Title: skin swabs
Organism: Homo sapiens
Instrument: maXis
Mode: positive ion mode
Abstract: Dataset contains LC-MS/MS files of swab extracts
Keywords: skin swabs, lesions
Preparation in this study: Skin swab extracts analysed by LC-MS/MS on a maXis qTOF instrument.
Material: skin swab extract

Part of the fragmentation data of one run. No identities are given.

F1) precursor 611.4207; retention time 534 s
611.422 100
607.999 10
576.370 6
566.550 8
552.984 11
550.639 6
484.357 8
464.793 7
442.936 7
378.872 6
322.783 7
299.129 8
291.815 8
260.879 5
176.136 6
173.152 10
116.115 10
115.112 7

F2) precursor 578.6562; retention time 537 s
578.651 100
565.164 11
563.474 11
563.089 10
499.262 14
449.900 15
431.225 10
377.169 14
362.927 10
354.409 13
299.300 11
282.282 18
281.303 15
280.862 17
280.260 22
241.104 14
162.063 12
103.075 16

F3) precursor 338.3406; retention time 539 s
338.336 100
322.322 15
319.312 12
310.900 14
302.877 24
240.230 20
228.119 13
219.069 16
215.088 13
191.086 12
190.896 15
183.088 12
171.107 12
159.985 13
151.146 13
151.111 15
95.082 18
80.946 13

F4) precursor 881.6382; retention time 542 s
881.628 100
879.641 9
817.070 4
815.054 6
814.591 6
795.513 5
710.841 5
612.902 5
561.338 4
555.363 5
399.075 4
378.296 7
329.093 5
314.094 4
190.899 6
160.105 5
117.089 4
108.088 10

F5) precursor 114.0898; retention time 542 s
114.089 100
83.058 12

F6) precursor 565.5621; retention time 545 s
565.564 100
560.886 3
524.983 9
362.210 13
324.092 10
310.316 35
309.362 14
309.325 11
304.104 10
300.298 3
283.278 20
282.279 51
281.293 15
229.119 14
228.120 73
191.179 9

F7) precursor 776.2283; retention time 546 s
776.229 28
503.101 14
446.116 25
445.114 29
389.108 15
372.104 26
371.097 100
359.029 15
357.065 12
356.073 14
355.069 61
341.014 15
299.060 23
297.078 20
285.009 15
266.997 18
225.042 15
223.059 23

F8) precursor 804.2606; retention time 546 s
804.263 16
561.412 10
485.334 11
387.265 10
369.263 12
289.235 21
243.177 20
233.174 23
231.200 14
214.151 17
176.137 10
175.131 26
173.152 100
159.133 11
117.090 24
115.109 77
101.096 25
87.045 10

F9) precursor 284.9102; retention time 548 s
283.131 6
281.946 6
279.894 28
267.257 18
261.895 100
245.873 5
243.885 89
239.224 22
234.901 21
233.903 17
228.113 20
221.868 26
216.884 24
215.891 50
202.864 22
192.870 30

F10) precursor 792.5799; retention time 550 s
728.981 18
529.693 16
349.261 36
291.213 16
289.230 27
234.176 20
233.174 70
232.189 24
231.192 35
228.114 19
217.178 15
215.123 15
175.131 86
174.150 33
173.154 84
117.090 100
115.109 84
101.098 22

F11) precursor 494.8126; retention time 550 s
493.302 22
489.812 32
487.808 40
469.800 20
451.920 22
409.783 27
407.691 25
381.799 46
364.785 28
359.096 26
318.790 100
289.788 20
262.857 22
258.942 20
228.124 64
225.117 20
123.110 30
83.020 24

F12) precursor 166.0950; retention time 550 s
166.095 100
124.086 49
95.058 38

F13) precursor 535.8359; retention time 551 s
512.829 20
507.822 19
494.812 19
489.800 100
487.808 35
471.791 68
453.780 37
426.790 19
408.799 34
363.785 47
362.794 20
355.072 18
319.795 29
318.791 59
299.303 32
282.276 90
281.293 67
273.792 28

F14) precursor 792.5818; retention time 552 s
697.488 10
501.201 11
407.294 18
349.255 14
291.214 15
289.252 15
233.172 26
231.197 51
203.163 12
176.140 10
175.131 87
174.180 15
174.154 13
173.152 100
117.089 54
115.112 55
115.072 17
101.094 18

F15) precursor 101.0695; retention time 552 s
101.067 100
101.041 24
100.110 34
100.072 16

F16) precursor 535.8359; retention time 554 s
490.799 30
489.804 70
472.802 18
471.792 25
453.787 25
408.784 23
381.802 33
367.165 18
363.791 21
319.793 18
318.790 58
300.293 17
299.303 40
282.279 100
274.805 28
272.811 19
262.858 25
244.262 17

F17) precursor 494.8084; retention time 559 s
489.810 100
477.411 16
475.398 23
425.751 16
420.789 16
388.078 15
382.831 17
380.814 17
379.770 16
318.791 80
317.797 15
310.034 20
307.990 17
274.813 16
227.794 20
215.790 15
98.980 18
95.059 16

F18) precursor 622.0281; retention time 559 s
622.028 100
603.040 7
601.296 7
558.013 9
503.386 7
475.991 7
470.000 8
445.925 9
436.007 8
341.310 10
312.935 10
311.949 10
307.007 7
252.103 7
252.020 8
214.993 9
173.157 10
173.089 17

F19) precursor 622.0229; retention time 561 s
622.021 100
557.510 20
539.918 21
539.384 16
459.291 17
450.141 14
413.974 26
332.831 16
291.935 26
291.136 27
281.076 14
276.949 22
255.058 20
229.089 22
190.997 15
158.965 23
124.083 28
117.091 20

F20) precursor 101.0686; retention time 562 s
101.070 100
101.018 4
100.507 32
100.074 29

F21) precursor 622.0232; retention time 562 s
622.027 100
619.377 9
618.698 10
539.995 12
475.449 9
474.273 9
469.442 12
457.994 9
448.149 8
418.974 8
418.048 11
376.197 8
287.933 10
267.945 10
228.907 13
215.011 12
170.008 14
98.984 8

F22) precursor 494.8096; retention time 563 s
492.459 27
489.798 78
487.816 24
471.801 59
433.359 24
416.855 26
409.786 25
408.788 39
389.799 24
363.790 70
318.788 100
289.790 40
265.243 25
245.797 35
228.120 30
214.159 36
153.164 27
97.097 34

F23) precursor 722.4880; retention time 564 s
685.422 18
665.448 9
664.459 55
663.449 100
608.401 25
607.389 41
584.868 8
552.341 23
551.325 25
496.269 32
495.262 43
440.166 8
439.206 22
383.138 16
327.075 11
308.293 8
251.050 8
112.016 7

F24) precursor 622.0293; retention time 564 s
622.027 100
618.557 13
613.843 8
607.536 9
561.136 9
538.697 9
477.979 18
429.993 9
413.960 9
409.932 9
393.967 13
392.035 12
349.973 13
335.051 8
333.004 11
267.934 13
229.214 14
223.928 9

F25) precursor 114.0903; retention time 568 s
114.088 100
93.951 17

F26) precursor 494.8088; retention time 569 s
489.864 35
489.809 100
469.002 41
408.796 33
399.798 43
363.789 37
336.810 47
319.805 35
318.793 49
290.792 35
274.803 73
273.798 82
262.845 36
259.785 52
229.795 41
228.089 33
202.060 36
173.865 33

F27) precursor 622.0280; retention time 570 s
622.034 100
620.433 13
619.407 20
619.168 13
580.336 17
575.755 21
564.357 24
540.693 15
477.994 24
455.975 25
452.855 14
393.959 15
327.292 18
282.056 19
270.015 24
269.301 21
248.911 14
233.044 16

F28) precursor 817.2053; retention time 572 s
578.117 8
505.107 8
504.103 10
503.107 20
445.104 8
430.082 14
373.087 13
357.061 22
356.065 51
355.070 100
301.065 9
300.060 12
299.064 21
287.011 8
285.008 9
281.050 13
239.096 9
221.083 23

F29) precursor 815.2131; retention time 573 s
727.834 29
577.110 20
548.907 22
505.094 23
490.078 22
400.981 22
361.154 19
357.068 25
356.073 53
355.074 100
299.064 37
285.012 23
266.994 27
239.097 46
225.049 24
173.149 20
149.040 24
116.078 20

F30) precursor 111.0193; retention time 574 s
111.019 100
109.014 27
106.011 22
100.014 30
78.997 30

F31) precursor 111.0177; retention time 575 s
111.018 100
91.010 41
89.000 30

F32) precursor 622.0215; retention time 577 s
620.455 100
619.449 50
619.405 52
597.043 52
580.326 54
576.329 43
541.012 66
537.532 37
455.308 41
413.971 38
363.101 41
340.759 53
336.943 56
330.942 36
305.322 53
290.927 39
228.915 51
98.981 51

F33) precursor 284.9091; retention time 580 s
284.909 32
279.897 60
263.886 31
262.922 23
262.886 20
261.895 100
245.871 17
244.880 24
243.884 86
233.904 27
230.902 17
230.864 51
228.117 16
216.896 18
215.882 36
202.860 45
193.111 16
167.003 20

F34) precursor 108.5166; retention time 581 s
108.077 100

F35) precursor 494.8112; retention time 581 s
489.805 100
488.212 19
487.865 19
440.114 25
424.973 18
408.784 36
381.802 23
363.784 23
360.829 22
336.801 25
320.798 19
316.788 20
274.801 29
265.187 21
260.103 19
246.801 21
233.797 19
228.804 22

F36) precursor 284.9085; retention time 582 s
284.905 50
279.905 43
269.209 16
263.893 23
261.894 82
259.897 15
245.878 30
244.883 25
243.886 100
233.895 26
230.862 28
228.885 16
228.118 28
216.893 18
215.883 37
202.859 27
175.859 22
115.963 15

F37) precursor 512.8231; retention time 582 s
510.510 43
489.802 69
424.803 40
413.808 59
397.134 38
389.229 38
381.798 47
364.787 39
336.799 49
311.306 56
293.213 48
281.294 38
274.020 39
269.243 37
254.241 100
228.116 37
192.971 52
184.176 40

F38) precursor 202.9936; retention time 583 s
202.991 17
197.993 15
180.951 23
179.979 71
178.972 16
175.001 36
162.939 18
162.064 16
161.971 100
143.972 19
142.011 21
135.989 23
133.978 21
117.976 20
116.954 18
115.961 23
114.980 19
114.956 54

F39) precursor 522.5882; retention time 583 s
496.822 96
489.116 50
471.133 79
460.935 81
452.990 64
411.023 84
373.202 74
351.825 52
320.014 95
299.326 86
286.214 49
281.289 57
274.064 76
228.128 59
220.918 66
178.029 58
159.975 100
158.983 69

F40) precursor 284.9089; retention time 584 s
279.900 27
263.892 24
261.889 43
259.896 12
245.879 21
244.879 13
243.883 100
233.900 25
232.856 18
222.863 19
216.881 26
215.889 34
204.864 18
203.864 23
202.868 16
187.876 12
99.963 12
89.060 14

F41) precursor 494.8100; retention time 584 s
489.800 79
487.807 23
472.799 18
471.819 20
453.781 58
451.803 27
447.392 24
408.781 26
395.802 20
377.786 19
363.790 36
337.799 24
336.813 19
318.782 100
316.754 22
283.908 18
250.010 21
163.082 28

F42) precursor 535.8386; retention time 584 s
494.828 12
490.809 14
489.805 100
471.799 40
453.780 16
426.798 14
408.787 44
381.794 27
363.786 18
318.789 46
289.779 12
287.789 16
283.275 14
282.277 53
281.293 18
274.803 26
228.803 16
215.783 13

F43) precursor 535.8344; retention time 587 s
489.800 66
471.786 60
453.785 36
426.796 43
409.782 26
408.788 52
381.803 23
377.793 24
363.795 62
336.797 20
319.790 31
318.788 100
316.798 25
282.277 97
274.802 65
273.792 21
271.263 22
117.959 32

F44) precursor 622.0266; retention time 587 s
622.030 100
619.398 23
599.007 34
583.052 16
540.052 16
538.945 21
534.972 19
531.697 17
475.994 16
393.990 30
346.956 17
327.115 17
318.793 29
311.947 16
277.000 24
270.998 28
187.945 25
117.083 26

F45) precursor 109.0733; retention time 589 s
109.074 100

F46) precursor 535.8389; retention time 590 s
512.831 16
489.799 100
472.801 24
471.798 45
426.793 20
408.779 32
381.812 21
379.785 21
336.802 22
324.831 17
319.790 20
318.793 71
282.276 44
274.801 19
273.791 24
246.798 20
219.872 18
201.859 22

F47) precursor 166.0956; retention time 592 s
166.094 100
124.083 17
120.963 20
80.946 24

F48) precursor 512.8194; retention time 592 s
510.450 35
489.805 40
482.494 31
472.763 19
471.794 38
471.764 26
403.002 28
383.843 34
383.787 28
355.327 23
337.131 22
318.786 20
311.312 39
286.802 23
284.295 32
245.796 30
228.800 23
228.121 100

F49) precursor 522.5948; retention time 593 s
522.596 100
521.051 6
520.505 4
519.462 6
497.298 4
465.395 7
435.810 4
364.070 4
343.020 5
328.974 5
267.888 4
228.120 11
208.028 6
207.135 6
192.902 6
190.902 5
99.121 9
85.100 9

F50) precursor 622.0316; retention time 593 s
622.027 100
619.513 8
618.442 7
583.140 7
578.847 10
562.903 7
561.272 10
451.057 9
300.059 9
281.894 11
270.129 11
245.892 11
230.928 8
228.909 18
228.116 22
220.941 12
190.902 12
115.968 8

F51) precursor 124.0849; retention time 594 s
124.084 100
83.062 1

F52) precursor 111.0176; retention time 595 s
111.020 100
109.017 25
108.954 7
100.013 32
92.010 10

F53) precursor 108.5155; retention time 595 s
108.075 100

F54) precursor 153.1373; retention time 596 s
153.135 100
141.977 3
136.045 3

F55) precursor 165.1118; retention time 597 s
165.111 100
149.089 5
148.090 7
137.108 4
125.079 7
124.108 3
124.087 8
107.069 4
83.056 10

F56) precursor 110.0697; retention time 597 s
110.069 100
93.044 6
78.996 1

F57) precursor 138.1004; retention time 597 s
138.101 100
111.091 5

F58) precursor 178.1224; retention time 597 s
178.120 100
161.081 10
159.108 8
119.047 31

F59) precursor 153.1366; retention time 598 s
153.136 100
141.953 13
134.918 7
131.946 11
130.965 9
126.980 9
125.960 10
116.967 9
115.966 17
110.959 11
109.970 9
108.956 12
90.970 2

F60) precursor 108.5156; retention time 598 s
100.940 12
99.947 12
98.947 6
98.011 100
90.943 8
89.005 21
87.003 33
86.005 21
81.936 6
77.995 10

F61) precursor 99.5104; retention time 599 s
98.004 52
97.007 72
89.002 27
88.002 100
87.003 70
86.938 7
83.996 12
79.996 13
78.997 25
78.000 11

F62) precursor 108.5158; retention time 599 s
100.019 7
99.947 25
98.010 100
96.921 7
96.008 17
95.095 9
89.002 20
87.003 48
86.885 6
86.005 18
82.995 19

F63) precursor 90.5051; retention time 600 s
88.999 42
88.003 33
87.003 100
84.992 13
84.945 16
83.994 18
82.993 25
78.999 24
77.996 53
